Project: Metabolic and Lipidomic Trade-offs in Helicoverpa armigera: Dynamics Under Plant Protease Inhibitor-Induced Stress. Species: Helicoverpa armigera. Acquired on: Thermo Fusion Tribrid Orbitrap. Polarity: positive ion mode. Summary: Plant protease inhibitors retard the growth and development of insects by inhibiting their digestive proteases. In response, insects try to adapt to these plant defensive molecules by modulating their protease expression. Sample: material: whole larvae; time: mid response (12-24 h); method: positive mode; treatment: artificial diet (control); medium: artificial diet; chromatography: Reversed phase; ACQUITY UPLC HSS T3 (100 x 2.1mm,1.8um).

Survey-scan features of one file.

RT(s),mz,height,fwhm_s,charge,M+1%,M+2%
32,1161.582,3.5e4,4,-,-,-
33,379.119,4.2e5,5,-,-,-
33,365.103,3.0e5,5,-,-,-
33,541.171,2.8e5,5,-,-,-
33,384.769,1.7e5,8,2,46,-
33,527.155,1.5e5,5,-,-,-
33,825.454,5.1e4,3,-,-,-
35,266.158,8.0e5,8,1,13,4
35,370.122,7.0e5,5,-,-,-
35,485.355,4.6e5,7,1,28,-
35,266.122,3.8e5,5,-,-,-
35,282.118,2.7e5,6,-,-,-
35,584.353,2.0e5,6,2,53,-
35,268.102,2.0e5,8,-,-,-
35,628.379,2.0e5,6,2,81,-
35,606.366,1.9e5,6,2,80,-
35,521.332,1.9e5,5,-,-,-
35,650.392,1.7e5,6,2,64,-
35,519.189,1.7e5,8,-,-,-
35,562.340,1.7e5,6,2,40,-
35,672.405,1.4e5,6,2,69,-
35,694.418,1.4e5,6,2,92,-
35,325.111,1.3e5,10,-,-,-
35,716.431,1.1e5,5,2,56,-
35,540.326,1.0e5,6,-,-,-
35,711.352,1.0e5,5,-,-,-
35,315.110,1.0e5,5,-,-,-
35,522.200,1.0e5,8,-,-,-
35,302.194,9.5e4,8,-,-,-
35,738.444,8.9e4,5,2,59,-
35,280.137,7.4e4,7,-,-,-
35,457.238,6.8e4,6,-,-,-
35,312.128,6.8e4,11,-,-,-
35,559.305,6.3e4,7,-,-,-
35,258.098,5.0e4,7,-,-,-
35,298.113,4.7e4,9,-,-,-
35,510.179,4.4e4,7,-,-,-
35,518.815,4.1e4,6,-,-,-
35,760.456,4.0e4,5,-,-,-
36,254.159,3.2e5,9,-,-,-
36,387.152,3.0e5,13,1,27,-
36,294.153,2.9e5,9,-,-,-
36,563.218,2.7e5,7,1,30,-
36,494.184,2.5e5,7,1,14,-
36,381.077,2.3e5,9,-,-,-
36,395.092,2.0e5,7,-,-,-
36,557.145,2.0e5,7,-,-,-
36,279.132,1.7e5,9,-,-,-
36,273.046,1.6e5,9,-,-,-
36,267.143,1.5e5,11,-,-,-
36,375.186,1.5e5,7,-,-,-
36,648.377,1.4e5,7,-,-,-
36,607.379,1.4e5,9,-,-,-
36,708.425,1.4e5,7,-,-,-
36,307.042,1.3e5,7,-,-,-
36,692.402,1.3e5,7,-,-,-
36,604.350,1.2e5,7,-,-,-
36,608.382,1.2e5,7,-,-,-
36,604.294,1.2e5,7,-,-,-
36,543.129,1.1e5,7,-,-,-
36,560.324,1.1e5,9,-,-,-
36,432.278,1.1e5,11,-,-,-
36,476.304,9.9e4,11,-,-,-
36,760.431,9.8e4,10,1,37,-
36,264.142,9.8e4,11,-,-,-
36,388.252,9.5e4,13,-,-,-
36,343.195,9.1e4,9,-,-,-
36,269.159,9.0e4,13,-,-,-
36,316.210,9.0e4,13,-,-,-
36,357.211,8.9e4,11,-,-,-
36,516.298,8.9e4,9,-,-,-
36,736.429,8.7e4,7,-,-,-
36,498.300,8.6e4,7,-,-,-
36,290.133,8.5e4,9,-,-,-
36,345.056,8.2e4,7,-,-,-
36,520.329,8.2e4,9,-,-,-
36,746.381,8.1e4,9,-,-,-
36,564.356,7.9e4,9,-,-,-
36,276.142,7.7e4,9,-,-,-
36,578.210,7.6e4,11,-,-,-
36,316.185,7.5e4,11,-,-,-
36,474.215,7.5e4,7,-,-,-
36,286.174,7.1e4,13,-,-,-
36,330.200,7.1e4,11,-,-,-
36,288.190,6.9e4,16,-,-,-
36,696.434,6.8e4,11,-,-,-
36,286.149,6.7e4,7,-,-,-
36,259.105,6.6e4,11,-,-,-
36,367.148,6.6e4,16,-,-,-
36,328.137,6.5e4,11,-,-,-
36,310.174,6.4e4,9,-,-,-
36,585.371,6.3e4,7,-,-,-
36,260.159,6.2e4,9,-,-,-
36,322.053,6.2e4,7,-,-,-
36,327.199,6.1e4,14,-,-,-
36,351.174,5.9e4,7,-,-,-
36,751.362,5.8e4,7,-,-,-
36,272.159,5.7e4,9,-,-,-
36,314.169,5.6e4,7,-,-,-
36,427.252,5.5e4,11,-,-,-
